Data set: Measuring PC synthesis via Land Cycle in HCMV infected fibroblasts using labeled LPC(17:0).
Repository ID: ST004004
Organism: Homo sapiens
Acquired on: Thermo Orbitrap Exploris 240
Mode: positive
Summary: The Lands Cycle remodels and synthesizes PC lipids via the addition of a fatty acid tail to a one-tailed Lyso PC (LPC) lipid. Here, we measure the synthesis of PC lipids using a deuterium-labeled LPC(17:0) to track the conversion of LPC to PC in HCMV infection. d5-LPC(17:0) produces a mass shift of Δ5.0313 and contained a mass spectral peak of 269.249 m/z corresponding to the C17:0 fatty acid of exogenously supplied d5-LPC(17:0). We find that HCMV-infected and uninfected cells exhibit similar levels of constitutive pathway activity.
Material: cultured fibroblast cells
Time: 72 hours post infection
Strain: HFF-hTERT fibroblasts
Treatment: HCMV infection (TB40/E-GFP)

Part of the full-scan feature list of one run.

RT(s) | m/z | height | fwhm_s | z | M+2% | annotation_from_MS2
721 | 886.785 | 2.7e6 | 14 | - | - | TG 53:4, C56H100O6 [M+NH4]+
721 | 750.711 | 2.4e6 | 4 | 1 | 16 |
721 | 750.734 | 2.1e6 | 4 | 1 | 14 | C48H96NO4+
721 | 671.574 | 2.1e6 | 5 | 1 | 9 |
721 | 877.797 | 1.5e6 | 8 | - | - |
721 | 916.832 | 1.5e6 | 6 | 1 | - |
723 | 876.793 | 5.9e6 | 8 | - | - |
723 | 879.741 | 3.8e6 | 8 | 1 | 26 |
723 | 841.801 | 2.4e6 | 6 | 1 | 18 |
723 | 836.770 | 9.1e6 | 6 | 1 | 25 | TG 49:1, C52H98O6 [M+NH4]+
723 | 920.864 | 4.7e6 | 6 | 1 | 30 |
723 | 841.726 | 1.7e6 | 6 | 1 | 25 |
723 | 925.895 | 1.4e6 | 6 | - | - |
727 | 369.352 | 3.3e6 | 6 | 1 | 5 |
727 | 654.618 | 1.9e6 | 4 | 1 | 13 |
728 | 862.786 | 3.2e7 | 6 | 1 | 25 |
728 | 946.879 | 1.6e7 | 6 | 1 | 30 |
728 | 867.817 | 1.5e7 | 5 | 1 | 19 |
728 | 900.801 | 1.0e7 | 7 | 1 | 24 |
728 | 951.911 | 7.4e6 | 5 | 1 | 24 |
728 | 984.895 | 4.4e6 | 5 | 1 | 27 |
728 | 932.864 | 3.8e6 | 4 | 1 | - |
728 | 872.772 | 2.6e6 | 8 | 1 | - |
728 | 659.574 | 2.6e6 | 6 | 1 | 11 |
728 | 905.835 | 2.3e6 | 7 | 1 | - |
728 | 937.895 | 1.7e6 | 5 | 1 | - |
728 | 738.712 | 1.7e6 | 4 | 1 | 14 |
728 | 904.833 | 1.7e6 | 7 | - | - |
728 | 970.879 | 1.7e6 | 8 | 1 | - | C62H116NO6+
729 | 867.741 | 4.8e6 | 8 | 1 | 27 |
729 | 905.757 | 1.6e6 | 8 | 1 | 23 |
730 | 824.770 | 5.4e6 | 5 | 1 | 22 |
730 | 908.864 | 2.9e6 | 5 | 1 | 31 |
734 | 893.757 | 1.8e6 | 8 | 1 | 34 |
735 | 888.801 | 1.2e7 | 8 | 1 | 29 | TG 53:3, C56H102O6 [M+NH4]+
735 | 972.895 | 5.8e6 | 8 | 1 | 36 |
735 | 855.817 | 5.6e6 | 6 | 1 | 18 |
735 | 893.833 | 5.2e6 | 8 | 1 | 17 |
735 | 939.911 | 3.2e6 | 6 | 1 | 25 |
735 | 977.926 | 1.9e6 | 8 | 1 | 25 |
736 | 855.741 | 3.4e6 | 6 | 1 | 24 |
737 | 647.574 | 2.4e6 | 4 | 1 | 13 |
737 | 726.712 | 1.5e6 | 4 | 1 | 13 |
738 | 850.786 | 2.8e7 | 6 | 1 | 23 |
738 | 934.879 | 1.3e7 | 6 | 1 | 27 |
738 | 920.864 | 3.9e6 | 6 | 1 | - |
738 | 892.833 | 1.7e6 | 6 | - | - |
741 | 876.801 | 3.3e7 | 8 | 1 | 27 |
741 | 881.833 | 1.1e7 | 8 | 1 | 21 |
741 | 881.757 | 4.2e6 | 9 | 1 | 25 |
741 | 965.926 | 3.8e6 | 9 | 1 | 24 |
742 | 960.895 | 1.1e7 | 9 | 1 | 31 |
742 | 918.848 | 1.4e6 | 9 | - | - |
742 | 369.352 | 1.0e7 | 6 | 1 | 4 |
742 | 668.634 | 8.3e6 | 5 | 1 | 15 | CE 18:1, C45H78O2 [M+NH4]+
742 | 752.728 | 4.1e6 | 6 | 1 | 15 |
742 | 1319.234 | 1.6e6 | 4 | 1 | 47 | C90H160NO4+
743 | 673.589 | 4.8e6 | 6 | 1 | 14 |
744 | 838.786 | 6.1e6 | 4 | 1 | 23 | TG 49:0, C52H100O6 [M+NH4]+
745 | 922.880 | 3.2e6 | 5 | 1 | 28 |
745 | 914.817 | 1.9e6 | 9 | 1 | - | TG 55:4, C58H104O6 [M+NH4]+
745 | 919.850 | 1.4e6 | 9 | - | - |
747 | 902.817 | 1.8e7 | 7 | 1 | 25 | TG 54:3, C57H104O6 [M+NH4]+
747 | 907.772 | 2.7e6 | 8 | 1 | 23 |
748 | 864.801 | 3.7e7 | 4 | 1 | 26 |
748 | 948.895 | 2.1e7 | 4 | 1 | 31 |
748 | 869.833 | 1.6e7 | 4 | 1 | 17 |
748 | 986.910 | 9.7e6 | 5 | 1 | 29 |
748 | 953.926 | 9.1e6 | 4 | 1 | 23 |
748 | 934.879 | 5.1e6 | 4 | 1 | - |
748 | 869.757 | 5.1e6 | 6 | 1 | 26 |
748 | 907.849 | 4.3e6 | 7 | 1 | 18 |
748 | 778.766 | 3.4e6 | 3 | 1 | 17 |
748 | 972.895 | 3.1e6 | 5 | 1 | - |
748 | 874.787 | 2.5e6 | 5 | 1 | - | C55H104NO6+
748 | 906.849 | 2.4e6 | 4 | - | - |
748 | 939.911 | 2.2e6 | 3 | 1 | 22 |
748 | 991.942 | 1.4e6 | 8 | 1 | - |
752 | 661.589 | 1.5e6 | 4 | 1 | 13 |
753 | 895.848 | 6.0e6 | 7 | 1 | 20 |
753 | 979.942 | 3.0e6 | 8 | 1 | 22 |
754 | 890.817 | 1.4e7 | 6 | 1 | 28 |
754 | 895.773 | 2.5e6 | 6 | 1 | 27 |
756 | 852.801 | 2.6e7 | 3 | 1 | 22 |
756 | 936.895 | 1.5e7 | 3 | 1 | 29 |
756 | 974.911 | 8.1e6 | 6 | 1 | 32 |
756 | 922.879 | 4.1e6 | 3 | 1 | 26 |
756 | 857.757 | 3.4e6 | 4 | 1 | 20 |
756 | 857.833 | 2.8e6 | 4 | 1 | 20 |
756 | 894.849 | 2.0e6 | 3 | - | - |
756 | 941.926 | 1.6e6 | 3 | 1 | 23 |
757 | 928.832 | 1.7e6 | 9 | 1 | 31 | TG 56:4, C59H106O6 [M+NH4]+
762 | 878.817 | 2.6e7 | 4 | 1 | 24 |
762 | 962.911 | 1.8e7 | 4 | 1 | 31 |
762 | 883.848 | 6.4e6 | 5 | 1 | 19 |
762 | 883.773 | 4.8e6 | 5 | 1 | 26 |
762 | 948.895 | 4.3e6 | 3 | 1 | - |
762 | 967.942 | 4.3e6 | 4 | 1 | 22 |
762 | 916.833 | 3.1e6 | 8 | 1 | 31 |
762 | 921.866 | 2.4e6 | 6 | - | - |
762 | 1000.926 | 2.0e6 | 8 | 1 | 39 |
762 | 920.864 | 1.9e6 | 4 | - | - |
764 | 932.900 | 1.4e6 | 9 | 1 | - |
765 | 988.926 | 4.0e6 | 8 | 1 | 34 |
766 | 909.788 | 1.4e6 | 8 | 1 | 28 |
766 | 904.833 | 7.3e6 | 8 | 1 | 27 |
766 | 909.865 | 1.8e6 | 9 | 1 | 23 |
767 | 848.806 | 2.0e6 | 10 | - | - |
768 | 871.848 | 2.1e6 | 5 | 1 | 22 |
769 | 866.817 | 1.3e7 | 5 | 1 | 23 |
769 | 950.911 | 7.2e6 | 5 | 1 | 29 |
769 | 871.773 | 2.6e6 | 5 | 1 | 24 |
769 | 936.895 | 1.6e6 | 6 | 1 | 28 |
771 | 930.848 | 1.9e6 | 7 | 1 | 33 |
773 | 836.807 | 3.0e6 | 6 | 1 | 18 |
773 | 897.864 | 1.8e6 | 5 | 1 | 21 |
774 | 806.796 | 8.0e6 | 3 | 1 | 17 |
774 | 892.833 | 6.7e6 | 4 | 1 | 28 |
774 | 976.926 | 5.5e6 | 3 | 1 | 34 |
774 | 920.900 | 3.1e6 | 6 | 1 | 23 |
774 | 962.911 | 1.6e6 | 3 | 1 | - |
774 | 981.958 | 1.5e6 | 5 | 1 | 26 |
774 | 1014.942 | 1.4e6 | 6 | 1 | - |
774 | 841.762 | 1.3e6 | 7 | 1 | 17 |
778 | 862.822 | 2.2e6 | 8 | 1 | 17 |
778 | 946.916 | 2.1e6 | 6 | 1 | 19 |
778 | 1002.942 | 1.8e6 | 4 | 1 | 35 |
778 | 918.849 | 2.2e6 | 6 | 1 | 30 | TG 55:2, C58H108O6 [M+NH4]+
781 | 880.833 | 5.2e6 | 4 | 1 | 21 | TG 52:0, C55H106O6 [M+NH4]+
781 | 964.926 | 4.0e6 | 4 | 1 | 24 |
785 | 934.916 | 4.8e6 | 4 | 1 | 23 |
785 | 850.822 | 4.3e6 | 6 | 1 | 19 |
785 | 906.849 | 2.8e6 | 4 | 1 | 26 | TG 54:1, C57H108O6 [M+NH4]+
785 | 990.942 | 2.5e6 | 4 | 1 | 31 |
785 | 855.778 | 1.7e6 | 6 | 1 | 19 |
785 | 920.900 | 1.3e6 | 4 | 1 | - |
792 | 922.916 | 2.3e6 | 6 | 1 | 23 |
792 | 838.822 | 2.3e6 | 4 | 1 | 19 |
797 | 864.838 | 1.8e6 | 6 | 1 | 18 |
797 | 948.931 | 1.7e6 | 6 | 1 | 25 |
798 | 834.827 | 9.7e6 | 5 | 1 | 18 | C54H108NO4+
804 | 908.864 | 3.5e6 | 5 | 1 | 21 |
804 | 992.958 | 3.1e6 | 4 | 1 | 25 |
804 | 936.932 | 1.7e6 | 4 | 1 | 24 |
804 | 852.838 | 1.5e6 | 5 | 1 | 18 |
823 | 862.859 | 7.5e6 | 5 | 1 | 19 |
846 | 890.890 | 3.2e6 | 4 | 1 | 21 |
1054 | 399.178 | 2.2e6 | 459 | - | - |
1094 | 256.263 | 2.7e6 | 850 | - | - |
1156 | 492.405 | 2.6e6 | 340 | 1 | 7 |
1156 | 391.284 | 2.3e6 | 865 | - | - |
1558 | 513.843 | 4.8e6 | 3 | - | - |
1558 | 485.811 | 2.1e6 | 3 | - | - |
1622 | 256.263 | 7.4e6 | 20 | 1 | 1 |
1635 | 284.295 | 6.6e6 | 16 | 1 | 2 |
1649 | 492.405 | 4.3e6 | 14 | 1 | 6 |
1649 | 392.288 | 2.0e6 | 13 | 1 | - |
1650 | 413.266 | 3.0e6 | 13 | 1 | - |
1652 | 391.284 | 7.4e6 | 14 | - | - |
1656 | 338.342 | 3.3e6 | 9 | 1 | 3 | C22H43NO [M+H]+
